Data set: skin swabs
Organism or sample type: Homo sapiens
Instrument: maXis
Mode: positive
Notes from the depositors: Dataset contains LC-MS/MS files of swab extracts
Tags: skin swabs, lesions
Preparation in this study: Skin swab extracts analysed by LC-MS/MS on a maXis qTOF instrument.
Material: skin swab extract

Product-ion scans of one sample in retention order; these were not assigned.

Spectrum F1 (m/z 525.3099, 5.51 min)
Product m/z | Relative intensity
---: | ---:
103.0767 | 0.20
133.0836 | 0.18
161.1136 | 0.14
186.0441 | 0.15
203.1588 | 0.20
249.1298 | 0.20
298.6878 | 0.19
350.6569 | 0.24
412.3390 | 0.17
481.2821 | 0.37
482.2959 | 0.29
482.7635 | 0.18
482.8898 | 0.17
492.2143 | 0.21
522.5770 | 0.27
523.2255 | 0.20
523.3193 | 0.26
525.3140 | 1.00

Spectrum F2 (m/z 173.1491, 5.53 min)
Product m/z | Relative intensity
---: | ---:
83.0473 | 0.13
103.0718 | 0.10
117.0876 | 0.09
127.0709 | 0.05
131.9281 | 0.09
173.1504 | 1.00

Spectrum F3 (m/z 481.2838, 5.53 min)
Product m/z | Relative intensity
---: | ---:
97.1011 | 0.04
189.1579 | 0.05
197.1863 | 0.03
221.1410 | 0.05
241.1125 | 0.03
242.2467 | 0.03
256.2074 | 0.03
263.0876 | 0.04
277.1757 | 0.04
293.9969 | 0.03
298.1129 | 0.04
317.1996 | 0.05
385.0893 | 0.03
401.9187 | 0.04
421.2446 | 0.03
437.3148 | 0.04
460.2461 | 0.03
481.2893 | 1.00

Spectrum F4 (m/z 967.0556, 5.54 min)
Product m/z | Relative intensity
---: | ---:
228.1228 | 0.15
307.1899 | 0.14
320.9143 | 0.12
338.1435 | 0.12
438.2211 | 0.12
467.1588 | 0.22
481.2936 | 0.14
508.2117 | 0.13
521.2271 | 0.19
646.1783 | 0.13
677.9647 | 0.34
701.3564 | 0.13
747.4624 | 0.19
839.4374 | 0.17
894.3018 | 0.16
913.4081 | 0.13
922.0145 | 1.00
923.0107 | 0.40

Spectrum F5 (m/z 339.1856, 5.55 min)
Product m/z | Relative intensity
---: | ---:
98.9817 | 0.03
111.0857 | 0.04
139.1442 | 0.06
161.0318 | 0.04
163.0758 | 0.03
179.1039 | 0.06
206.0565 | 0.06
227.2293 | 0.04
250.1554 | 0.04
300.1664 | 0.04
303.2318 | 0.04
321.1803 | 0.96
322.1841 | 0.06
322.2003 | 0.06
322.2752 | 0.04
337.0741 | 0.05
337.1571 | 0.06
339.1881 | 1.00

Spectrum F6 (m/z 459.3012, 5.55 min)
Product m/z | Relative intensity
---: | ---:
167.1023 | 0.11
187.1463 | 0.30
189.1655 | 0.15
215.1779 | 0.11
221.1465 | 0.10
287.1951 | 0.16
299.2210 | 0.11
323.2738 | 0.11
334.2216 | 0.10
369.2776 | 0.12
395.2943 | 0.12
396.2979 | 0.16
399.1258 | 0.11
423.2862 | 0.16
424.2876 | 0.11
441.2981 | 1.00
444.3042 | 0.13
457.3643 | 0.11

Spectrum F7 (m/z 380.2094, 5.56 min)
Product m/z | Relative intensity
---: | ---:
115.0733 | 0.22
119.0827 | 0.13
133.0836 | 0.10
211.1035 | 0.09
235.1468 | 0.13
265.1170 | 0.09
297.1779 | 0.09
315.1950 | 0.09
319.2192 | 0.10
321.1845 | 0.56
322.1858 | 0.25
335.2096 | 0.13
339.1443 | 0.11
339.1957 | 1.00
347.1971 | 0.10
356.1576 | 0.10
360.2559 | 0.12
363.3181 | 0.10

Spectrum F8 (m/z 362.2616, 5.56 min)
Product m/z | Relative intensity
---: | ---:
123.9991 | 0.29
137.0904 | 0.30
149.1327 | 0.34
159.1099 | 0.38
184.1338 | 0.31
193.1171 | 0.39
233.0409 | 0.34
253.1921 | 0.78
257.2218 | 0.59
258.2303 | 0.29
276.2436 | 0.29
299.1993 | 1.00
303.2322 | 0.70
304.2538 | 0.30
311.1779 | 0.31
321.2457 | 0.35
345.2169 | 0.45
360.2270 | 0.29

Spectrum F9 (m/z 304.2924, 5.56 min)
Product m/z | Relative intensity
---: | ---:
91.0540 | 0.44
121.0980 | 0.47
123.1191 | 0.58
136.1120 | 0.45
137.1277 | 0.41
159.1155 | 0.41
161.0978 | 0.44
169.0971 | 0.37
193.1154 | 0.68
194.1185 | 0.42
206.1281 | 0.51
212.2335 | 0.49
257.2267 | 1.00
259.2400 | 0.41
275.2006 | 0.89
276.2140 | 0.37
287.2000 | 0.71
304.2912 | 0.64

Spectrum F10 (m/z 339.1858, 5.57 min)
Product m/z | Relative intensity
---: | ---:
175.1502 | 0.07
178.1112 | 0.06
199.1486 | 0.07
205.1192 | 0.08
247.2123 | 0.06
252.2024 | 0.07
255.2047 | 0.07
257.1886 | 0.10
257.2296 | 0.07
275.2016 | 0.10
297.0211 | 0.07
303.1961 | 0.13
303.2298 | 0.18
321.1781 | 0.35
322.1848 | 0.14
322.2416 | 0.07
323.2184 | 0.06
339.1900 | 1.00

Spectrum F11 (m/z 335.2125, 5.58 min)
Product m/z | Relative intensity
---: | ---:
157.0965 | 0.20
159.1122 | 0.21
173.1261 | 0.07
201.1651 | 0.18
213.1646 | 0.13
226.2547 | 0.07
229.1534 | 0.13
233.0422 | 0.08
249.1480 | 0.13
253.1894 | 0.14
259.1679 | 0.20
271.1441 | 0.07
271.2051 | 0.30
272.2077 | 0.07
289.2129 | 0.15
299.1977 | 0.15
317.2112 | 0.37
335.2173 | 1.00

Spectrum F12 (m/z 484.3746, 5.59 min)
Product m/z | Relative intensity
---: | ---:
117.0878 | 0.21
133.0951 | 0.21
163.1452 | 0.21
249.1909 | 0.23
277.1791 | 0.18
277.2337 | 0.22
313.0682 | 0.23
315.2207 | 0.27
339.0104 | 0.19
421.7580 | 0.21
422.2456 | 0.22
422.7966 | 0.21
423.3383 | 0.22
435.2379 | 0.19
446.7762 | 0.19
449.3053 | 0.21
467.3541 | 0.60
484.3802 | 1.00
